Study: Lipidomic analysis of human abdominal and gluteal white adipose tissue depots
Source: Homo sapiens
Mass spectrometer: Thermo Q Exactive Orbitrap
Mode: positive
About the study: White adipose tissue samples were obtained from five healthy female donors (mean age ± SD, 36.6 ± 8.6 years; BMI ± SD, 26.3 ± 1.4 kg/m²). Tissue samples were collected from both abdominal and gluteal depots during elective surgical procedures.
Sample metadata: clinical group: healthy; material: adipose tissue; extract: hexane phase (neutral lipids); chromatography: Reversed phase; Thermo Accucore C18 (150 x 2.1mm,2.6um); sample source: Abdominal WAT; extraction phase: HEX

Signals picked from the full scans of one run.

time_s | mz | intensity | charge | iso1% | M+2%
1056 | 968.7723 | 1.8e5 | - | - | -
1059 | 880.6270 | 3.5e5 | 1 | 51 | -
1059 | 847.7498 | 2.9e5 | - | - | -
1059 | 343.2958 | 2.5e5 | - | - | -
1059 | 774.6658 | 2.2e5 | - | - | -
1062 | 906.6421 | 2.4e5 | - | - | -
1062 | 729.6011 | 2.3e5 | - | - | -
1062 | 640.5863 | 1.9e5 | - | - | -
1062 | 293.1961 | 1.9e5 | - | - | -
1064 | 1128.3164 | 7.8e5 | 1 | 100 | 103
1064 | 773.6652 | 2.2e5 | - | - | -
1064 | 868.6259 | 1.8e5 | - | - | -
1067 | 878.7777 | 1.5e6 | 1 | 70 | -
1067 | 860.7330 | 9.0e5 | 1 | 59 | -
1067 | 902.8180 | 5.1e5 | - | - | -
1067 | 913.7686 | 4.2e5 | - | - | -
1067 | 873.7628 | 3.0e5 | - | - | -
1067 | 942.6872 | 2.8e5 | - | - | -
1067 | 283.1905 | 1.9e5 | - | - | -
1067 | 700.2555 | 1.8e5 | - | - | -
1067 | 674.4116 | 1.6e5 | - | - | -
1070 | 897.6930 | 1.4e6 | 1 | 66 | -
1070 | 861.6392 | 6.9e5 | - | - | -
1070 | 913.6678 | 4.0e5 | - | - | -
1070 | 774.7323 | 2.2e5 | - | - | -
1070 | 887.6500 | 2.1e5 | - | - | -
1070 | 966.8128 | 1.7e5 | - | - | -
1070 | 583.8794 | 1.5e5 | - | - | -
1072 | 967.6990 | 5.2e5 | 1 | 56 | -
1072 | 894.6818 | 4.2e5 | - | - | -
1072 | 942.7573 | 3.9e5 | - | - | -
1072 | 637.3062 | 1.6e5 | - | - | -
1072 | 309.2060 | 1.6e5 | - | - | -
1075 | 944.8267 | 1.1e6 | 1 | 76 | -
1075 | 886.7467 | 1.1e6 | - | - | -
1075 | 354.2854 | 2.2e5 | - | - | -
1075 | 965.7015 | 1.9e5 | - | - | -
1078 | 949.7260 | 7.3e5 | 1 | 74 | -
1078 | 498.9022 | 5.5e5 | - | - | -
1078 | 335.1255 | 2.8e5 | - | - | -
1078 | 556.8605 | 2.7e5 | - | - | -
1078 | 692.8348 | 1.5e5 | - | - | -
1078 | 521.3825 | 1.3e5 | - | - | -
1080 | 825.6390 | 1.2e6 | 1 | 55 | 20
1080 | 946.8401 | 8.3e5 | 1 | 45 | -
1080 | 939.7413 | 5.8e5 | 1 | 54 | 33
1080 | 885.6938 | 2.7e5 | - | - | -
1080 | 481.4259 | 2.6e5 | - | - | -
1080 | 425.1351 | 2.3e5 | - | - | -
1080 | 406.2804 | 2.0e5 | - | - | -
1080 | 439.1505 | 1.9e5 | - | - | -
1080 | 702.8649 | 1.8e5 | - | - | -
1080 | 729.5212 | 1.6e5 | - | - | -
1080 | 259.1328 | 1.5e5 | - | - | -
1083 | 747.5911 | 9.2e5 | 1 | 40 | -
1083 | 881.7433 | 5.9e5 | - | - | -
1083 | 776.7514 | 4.9e5 | 1 | 49 | -
1083 | 453.3955 | 2.4e5 | - | - | -
1083 | 343.1317 | 2.0e5 | - | - | -
1083 | 433.3323 | 1.2e5 | - | - | -
1086 | 413.2667 | 1.3e6 | - | - | -
1086 | 877.6674 | 4.0e5 | - | - | -
1086 | 750.7351 | 2.9e5 | - | - | -
1086 | 331.0025 | 2.6e5 | - | - | -
1086 | 909.8277 | 2.5e5 | - | - | -
1086 | 270.9779 | 2.2e5 | - | - | -
1086 | 934.7845 | 1.8e5 | - | - | -
1086 | 437.8760 | 1.8e5 | - | - | -
1088 | 913.7250 | 1.0e6 | 1 | 56 | 28
1088 | 430.9145 | 8.9e5 | - | - | -
1088 | 910.7509 | 8.4e5 | 1 | 56 | -
1088 | 327.0085 | 7.8e5 | - | - | -
1088 | 858.7182 | 7.6e5 | 1 | 67 | -
1088 | 970.7862 | 4.2e5 | 1 | 88 | -
1088 | 251.2008 | 2.9e5 | - | - | -
1088 | 379.9168 | 2.3e5 | - | - | -
1088 | 869.8319 | 1.8e5 | - | - | -
1091 | 923.7098 | 1.1e6 | 1 | 61 | -
1091 | 851.6537 | 6.4e5 | 1 | 60 | 22
1091 | 802.7658 | 5.4e5 | 1 | 66 | -
1091 | 939.6848 | 3.0e5 | - | - | -
1091 | 951.7950 | 2.5e5 | - | - | -
1091 | 314.1471 | 1.8e5 | - | - | -
1091 | 624.8482 | 1.8e5 | - | - | -
1091 | 483.4094 | 1.6e5 | - | - | -
1091 | 280.1628 | 1.6e5 | - | - | -
1091 | 422.8826 | 1.3e5 | - | - | -
1094 | 887.7096 | 1.3e6 | 1 | 60 | -
1094 | 941.6982 | 9.6e5 | 1 | 58 | 27
1094 | 868.8061 | 5.4e5 | 1 | 73 | -
1094 | 873.7444 | 4.9e5 | 1 | 49 | -
1094 | 885.7741 | 3.3e5 | - | - | -
1094 | 940.7962 | 1.8e5 | - | - | -
1094 | 879.8212 | 1.8e5 | - | - | -
1096 | 884.7327 | 1.3e6 | 1 | 79 | -
1096 | 880.7390 | 1.1e6 | - | - | -
1096 | 951.7406 | 7.7e5 | 1 | 78 | 48
1096 | 842.6572 | 4.2e5 | - | - | -
1096 | 932.7713 | 3.0e5 | - | - | -
1096 | 878.6726 | 2.4e5 | - | - | -
1099 | 1068.3500 | 1.5e6 | 1 | 102 | 78
1099 | 603.5340 | 7.6e5 | - | - | -
1099 | 938.7839 | 3.9e5 | - | - | -
1099 | 273.1676 | 3.9e5 | - | - | -
1099 | 863.7026 | 2.4e5 | - | - | -
1101 | 850.7860 | 8.7e5 | - | - | -
1101 | 882.6429 | 8.0e5 | - | - | -
1101 | 875.7913 | 6.7e5 | - | - | -
1101 | 312.3628 | 5.5e5 | - | - | -
1101 | 299.2581 | 2.2e5 | - | - | -
1104 | 917.6814 | 1.2e6 | - | - | -
1104 | 854.7266 | 1.1e6 | 1 | 59 | -
1104 | 906.7566 | 1.1e6 | 1 | 43 | -
1104 | 801.6951 | 1.0e6 | 1 | 77 | -
1104 | 350.3265 | 2.0e5 | - | - | -
1107 | 749.6655 | 8.3e5 | 1 | 50 | -
1107 | 829.6065 | 5.2e5 | - | - | -
1107 | 327.3817 | 4.1e5 | - | - | -
1109 | 573.4878 | 1.2e6 | 1 | 46 | -
1109 | 881.6329 | 4.4e5 | - | - | -
1109 | 646.3793 | 4.2e5 | - | - | -
1112 | 844.6082 | 5.7e5 | - | - | -
1112 | 570.4583 | 5.2e5 | - | - | -
1115 | 545.4577 | 9.5e5 | - | - | -
1115 | 828.7180 | 9.1e5 | - | - | -
1115 | 546.4612 | 5.8e5 | - | - | -
1117 | 844.8476 | 1.4e6 | - | - | -
1117 | 792.6108 | 1.3e6 | - | - | -
1117 | 761.6041 | 1.3e6 | - | - | -
1117 | 599.5034 | 1.1e6 | - | - | -
1117 | 970.7857 | 8.8e5 | 1 | 92 | -
1117 | 810.7188 | 6.2e5 | - | - | -
1117 | 811.7237 | 5.5e5 | - | - | -
1117 | 849.7594 | 5.1e5 | - | - | -
1117 | 614.4864 | 3.8e5 | - | - | -
1117 | 556.4435 | 3.6e5 | - | - | -
1120 | 879.7438 | 1.1e6 | - | - | -
1120 | 944.7699 | 9.8e5 | - | - | -
1122 | 587.5541 | 1.2e6 | 1 | 48 | -
1122 | 914.7805 | 1.1e6 | 1 | 71 | -
1122 | 551.5033 | 5.3e5 | - | - | -
1122 | 279.2323 | 5.2e5 | - | - | -
1125 | 896.8891 | 1.4e6 | - | - | -
1125 | 827.7107 | 1.1e6 | - | - | -
1125 | 926.8109 | 1.0e6 | - | - | -
1125 | 829.7181 | 4.9e5 | - | - | -
1125 | 269.2114 | 3.8e5 | - | - | -
1128 | 969.7157 | 1.4e6 | 1 | 95 | -
1128 | 852.7018 | 9.4e5 | - | - | -
1128 | 947.8456 | 6.4e5 | - | - | -
1128 | 284.2952 | 2.8e5 | - | - | -
1130 | 900.7159 | 1.2e6 | - | - | -
1130 | 951.7377 | 9.0e5 | 1 | 68 | -
1130 | 887.7529 | 5.4e5 | - | - | -
1133 | 418.2442 | 1.3e6 | - | - | -
1133 | 851.7930 | 5.1e5 | - | - | -
1133 | 934.6753 | 4.4e5 | - | - | -
1133 | 512.4161 | 3.6e5 | - | - | -
1133 | 394.3530 | 3.6e5 | - | - | -
1135 | 853.7332 | 1.1e6 | - | - | -
1135 | 810.7399 | 8.9e5 | - | - | -
1135 | 597.4875 | 5.5e5 | - | - | -
1135 | 724.6860 | 4.0e5 | - | - | -
1135 | 332.3313 | 3.6e5 | - | - | -
1135 | 584.4742 | 2.8e5 | - | - | -
1135 | 261.2217 | 2.1e5 | - | - | -
1138 | 960.6853 | 5.0e5 | - | - | -
1138 | 563.5054 | 4.3e5 | - | - | -
1138 | 686.2010 | 2.4e5 | - | - | -
1141 | 941.7049 | 8.4e5 | - | - | -
1141 | 780.7688 | 6.2e5 | - | - | -
1141 | 750.6979 | 4.8e5 | - | - | -
1141 | 618.3494 | 3.7e5 | - | - | -
1141 | 876.7555 | 3.2e5 | - | - | -
1141 | 251.2008 | 2.6e5 | - | - | -
1141 | 540.4469 | 2.6e5 | - | - | -
1141 | 533.4575 | 2.2e5 | - | - | -
1143 | 535.4728 | 7.7e5 | 1 | 23 | -
1143 | 507.4419 | 4.6e5 | - | - | -
1143 | 1142.3708 | 4.3e5 | - | - | -
1143 | 380.3377 | 2.2e5 | - | - | -
1146 | 853.6682 | 1.5e6 | 1 | 53 | -
1146 | 801.6418 | 1.1e6 | 1 | 56 | -
1146 | 884.8603 | 3.9e5 | - | - | -
1146 | 413.2670 | 3.7e5 | - | - | -
1146 | 565.5682 | 2.5e5 | - | - | -
1146 | 396.3671 | 2.2e5 | - | - | -
1146 | 365.1056 | 2.1e5 | - | - | -
1148 | 509.4572 | 1.0e6 | 1 | 39 | -
1148 | 946.8406 | 9.2e5 | - | - | -
1148 | 905.6959 | 8.3e5 | - | - | -
1148 | 858.8418 | 7.8e5 | - | - | -
1148 | 383.2042 | 5.3e5 | - | - | -
1148 | 561.4877 | 5.1e5 | - | - | -
1148 | 865.7642 | 3.9e5 | - | - | -
1148 | 423.1994 | 3.5e5 | - | - | -
1148 | 357.1473 | 3.0e5 | - | - | -
1148 | 403.2337 | 2.7e5 | - | - | -
1148 | 599.5036 | 2.4e5 | - | - | -
1148 | 252.1889 | 1.4e5 | - | - | -
1151 | 975.8231 | 9.4e5 | 1 | 81 | 51
1151 | 913.8078 | 8.4e5 | - | - | -
1151 | 481.4253 | 6.2e5 | - | - | -
1151 | 775.6251 | 5.3e5 | - | - | -
1151 | 931.7025 | 4.5e5 | - | - | -
1151 | 447.2790 | 4.4e5 | - | - | -
1151 | 362.9266 | 4.4e5 | - | - | -
1151 | 369.1254 | 4.0e5 | - | - | -
1151 | 498.9022 | 2.7e5 | - | - | -
1154 | 922.6890 | 1.1e6 | - | - | -
1154 | 779.7660 | 5.3e5 | - | - | -
1154 | 327.0082 | 4.9e5 | - | - | -
1154 | 940.7979 | 4.8e5 | - | - | -
1154 | 628.5512 | 3.9e5 | - | - | -
1154 | 273.1677 | 2.9e5 | - | - | -
1154 | 311.2219 | 2.8e5 | - | - | -
1154 | 355.2844 | 2.5e5 | - | - | -
1154 | 331.0023 | 2.0e5 | - | - | -
1156 | 995.7284 | 5.6e5 | - | - | -
1156 | 329.0054 | 5.4e5 | - | - | -
1156 | 267.1958 | 4.2e5 | - | - | -
1156 | 915.7378 | 4.1e5 | - | - | -
1156 | 453.3258 | 1.5e5 | - | - | -
1159 | 974.8179 | 1.5e6 | - | - | -
1159 | 877.8058 | 1.0e6 | - | - | -
1159 | 408.3690 | 2.9e5 | - | - | -
1164 | 805.7160 | 6.7e5 | - | - | -
1164 | 946.7217 | 5.6e5 | - | - | -
1167 | 880.7361 | 9.7e5 | - | - | -
1177 | 339.2899 | 4.5e5 | - | - | -
1182 | 825.7562 | 1.4e6 | - | - | -
1182 | 508.3857 | 7.6e5 | - | - | -
1188 | 551.5055 | 1.4e6 | - | - | -
1188 | 974.8214 | 8.7e5 | - | - | -
1188 | 313.2745 | 4.9e5 | - | - | -
1190 | 464.3593 | 5.3e5 | - | - | -
1193 | 512.4174 | 3.0e5 | - | - | -
1195 | 640.4656 | 5.1e5 | - | - | -
1195 | 612.5581 | 4.6e5 | - | - | -
1195 | 327.3818 | 4.1e5 | - | - | -
1201 | 907.7015 | 1.0e6 | 1 | 80 | -
1201 | 835.8248 | 8.0e5 | - | - | -
1201 | 516.4271 | 7.1e5 | - | - | -
1201 | 536.4770 | 6.7e5 | - | - | -
1201 | 327.0786 | 6.2e5 | - | - | -
1203 | 752.7159 | 1.1e6 | 1 | 58 | -
1206 | 868.6870 | 9.2e5 | - | - | -
1206 | 901.7244 | 9.1e5 | - | - | -
1206 | 843.7442 | 8.3e5 | - | - | -
1206 | 596.4389 | 5.8e5 | - | - | -
1206 | 488.3960 | 4.9e5 | - | - | -
1206 | 544.4583 | 4.0e5 | - | - | -
1206 | 251.0472 | 3.8e5 | - | - | -
1206 | 793.7108 | 3.3e5 | - | - | -
1206 | 269.2116 | 3.1e5 | - | - | -
1208 | 509.4574 | 1.5e6 | 1 | 26 | -
1208 | 535.4732 | 1.4e6 | - | - | -
1208 | 809.8226 | 1.3e6 | - | - | -
1208 | 561.4888 | 8.9e5 | 1 | 40 | -
1208 | 861.8867 | 8.3e5 | - | - | -
1208 | 861.6624 | 8.2e5 | - | - | -
1208 | 732.6025 | 6.5e5 | - | - | -
1208 | 684.4908 | 5.0e5 | - | - | -
1208 | 394.3536 | 3.5e5 | - | - | -
1208 | 279.2322 | 3.4e5 | - | - | -
1208 | 311.2223 | 3.0e5 | - | - | -
1211 | 829.6669 | 1.5e6 | 1 | 69 | -
1211 | 304.3002 | 1.2e6 | - | - | -
1211 | 778.7313 | 1.1e6 | 1 | 65 | -
1211 | 804.7439 | 1.0e6 | 1 | 40 | -
1211 | 917.7570 | 7.8e5 | - | - | -
1211 | 482.4062 | 6.2e5 | - | - | -
1211 | 474.3072 | 4.6e5 | - | - | -
1211 | 279.1595 | 4.0e5 | - | - | -
1211 | 570.4582 | 3.8e5 | - | - | -
1211 | 664.4593 | 3.4e5 | - | - | -
1214 | 997.7435 | 1.2e6 | - | - | -
1214 | 856.6871 | 9.0e5 | - | - | -
1214 | 452.3226 | 7.6e5 | - | - | -
1214 | 327.0085 | 3.8e5 | - | - | -
1214 | 614.4850 | 3.4e5 | - | - | -
1214 | 297.2430 | 3.1e5 | - | - | -
1216 | 537.4888 | 1.4e6 | - | - | -
1216 | 920.7195 | 1.2e6 | - | - | -
1216 | 906.7931 | 7.4e5 | - | - | -
1219 | 854.7651 | 1.2e6 | 1 | 70 | 47
1219 | 378.2494 | 7.1e5 | - | - | -
1219 | 830.7592 | 6.1e5 | - | - | -
1219 | 355.2851 | 3.5e5 | - | - | -
1224 | 973.7439 | 9.7e5 | - | - | -
1227 | 930.8391 | 1.3e6 | - | - | -
1229 | 870.7055 | 9.9e5 | - | - | -
1235 | 848.9741 | 1.1e6 | - | - | -
1245 | 843.6873 | 9.8e5 | - | - | -
1248 | 848.6389 | 1.4e6 | - | - | -
1248 | 312.3628 | 5.7e5 | - | - | -
1250 | 850.8631 | 1.4e6 | - | - | -
1250 | 900.9202 | 1.1e6 | - | - | -
1250 | 313.2743 | 6.6e5 | - | - | -
1250 | 263.2375 | 5.0e5 | - | - | -
1253 | 939.8199 | 1.1e6 | - | - | -
1256 | 804.7457 | 1.4e6 | - | - | -
1256 | 900.6829 | 1.1e6 | - | - | -
1256 | 805.7277 | 1.1e6 | - | - | -
1256 | 817.6694 | 1.0e6 | - | - | -
1256 | 495.4416 | 6.6e5 | - | - | -
1256 | 768.7080 | 6.2e5 | - | - | -
1256 | 552.4118 | 5.8e5 | - | - | -
1258 | 921.7252 | 7.7e5 | - | - | -
1258 | 482.4063 | 6.6e5 | - | - | -
1258 | 640.4638 | 5.6e5 | - | - | -
1258 | 267.1960 | 3.7e5 | - | - | -
1263 | 864.8796 | 1.2e6 | - | - | -
1263 | 821.7449 | 1.1e6 | - | - | -
1263 | 830.7613 | 9.5e5 | - | - | -
1263 | 885.8099 | 7.8e5 | - | - | -
1263 | 311.2221 | 3.4e5 | - | - | -
1263 | 452.3953 | 3.0e5 | - | - | -
1266 | 864.7060 | 1.1e6 | - | - | -
1266 | 947.7319 | 8.3e5 | - | - | -
1266 | 845.7631 | 8.1e5 | - | - | -
1266 | 857.7808 | 7.7e5 | - | - | -
1266 | 535.5094 | 5.7e5 | - | - | -
1266 | 612.5569 | 5.4e5 | - | - | -
1266 | 313.1439 | 3.4e5 | - | - | -
1269 | 882.7920 | 1.4e6 | - | - | -
1269 | 516.4266 | 9.0e5 | - | - | -
1269 | 818.7619 | 8.6e5 | - | - | -
1269 | 596.4378 | 5.7e5 | - | - | -
1269 | 570.4577 | 4.7e5 | - | - | -
1269 | 371.3164 | 3.2e5 | - | - | -
1271 | 919.7722 | 1.2e6 | 1 | 57 | -
1271 | 961.7449 | 1.1e6 | - | - | -
1271 | 934.8224 | 7.7e5 | 1 | 87 | -
1271 | 957.7877 | 7.5e5 | - | - | -
1271 | 795.7273 | 6.6e5 | - | - | -
1274 | 910.8171 | 1.1e6 | - | - | -
1274 | 591.5353 | 8.5e5 | - | - | -
1274 | 663.4550 | 8.1e5 | - | - | -
1274 | 958.7923 | 7.4e5 | - | - | -
1274 | 509.4941 | 6.6e5 | - | - | -
1274 | 295.2270 | 4.7e5 | - | - | -
1274 | 464.3589 | 4.4e5 | - | - | -
1274 | 488.3955 | 3.8e5 | - | - | -
1276 | 279.1592 | 2.8e5 | - | - | -
1282 | 943.8421 | 9.7e5 | - | - | -
1284 | 901.9385 | 1.4e6 | - | - | -
1284 | 883.7985 | 1.2e6 | - | - | -
1284 | 646.3816 | 3.4e5 | - | - | -
1306 | 601.5204 | 1.3e6 | - | - | -
1306 | 851.5837 | 1.1e6 | 3 | 116 | -
1308 | 602.5239 | 9.3e5 | - | - | -
1311 | 851.6576 | 1.3e6 | - | - | -
1316 | 933.7883 | 1.3e6 | 1 | 55 | -
1316 | 821.7435 | 8.0e5 | - | - | -
1319 | 949.7449 | 1.1e6 | 1 | 71 | -
1319 | 923.7331 | 9.9e5 | 1 | 68 | -
1319 | 468.3903 | 5.3e5 | - | - | -
1319 | 937.8403 | 4.7e5 | - | - | -
1319 | 948.8585 | 4.1e5 | - | - | -
1319 | 263.2374 | 3.2e5 | - | - | -
1321 | 941.8356 | 8.5e5 | - | - | -
1324 | 845.7010 | 1.5e6 | 1 | 62 | -
1324 | 825.8791 | 1.1e6 | - | - | -
1324 | 825.6703 | 1.0e6 | - | - | -
1324 | 508.3855 | 5.8e5 | - | - | -
1324 | 394.3534 | 4.7e5 | - | - | -
1324 | 795.7271 | 4.6e5 | - | - | -
1326 | 780.7453 | 1.3e6 | 1 | 42 | -
1326 | 617.5509 | 6.8e5 | - | - | -
1326 | 424.3639 | 3.2e5 | - | - | -
1329 | 867.7459 | 1.5e6 | 1 | 48 | -
1329 | 940.8333 | 7.4e5 | - | - | -
1329 | 899.8259 | 4.6e5 | - | - | -
1329 | 297.2429 | 4.2e5 | - | - | -
1329 | 817.7676 | 3.9e5 | - | - | -
1329 | 639.5773 | 3.7e5 | - | - | -
1329 | 1006.8797 | 3.3e5 | - | - | -
1329 | 396.3671 | 3.1e5 | - | - | -
1329 | 420.3328 | 3.1e5 | - | - | -
1332 | 791.7515 | 1.1e6 | 1 | 60 | -
1332 | 968.8652 | 8.8e5 | 1 | 66 | -
1332 | 552.4119 | 6.8e5 | - | - | -
1332 | 959.8057 | 6.7e5 | 1 | 48 | -
1332 | 589.5200 | 6.3e5 | - | - | -
1332 | 561.5255 | 5.3e5 | - | - | -
1332 | 311.2221 | 3.7e5 | - | - | -
1332 | 517.4303 | 3.6e5 | - | - | -
1332 | 510.4978 | 3.3e5 | - | - | -
1334 | 813.7327 | 1.3e6 | 1 | 60 | -
1334 | 535.5099 | 7.7e5 | 1 | 48 | -
1334 | 537.4894 | 7.2e5 | - | - | -
1334 | 794.7613 | 6.3e5 | - | - | -
1334 | 327.0786 | 5.2e5 | - | - | -
1334 | 646.3816 | 3.9e5 | - | - | -
1334 | 512.4168 | 3.3e5 | - | - | -
1334 | 369.1255 | 3.0e5 | - | - | -
1337 | 872.8082 | 1.2e6 | 1 | 55 | -
1337 | 846.7557 | 1.1e6 | - | - | -
1337 | 874.8229 | 9.5e5 | - | - | -
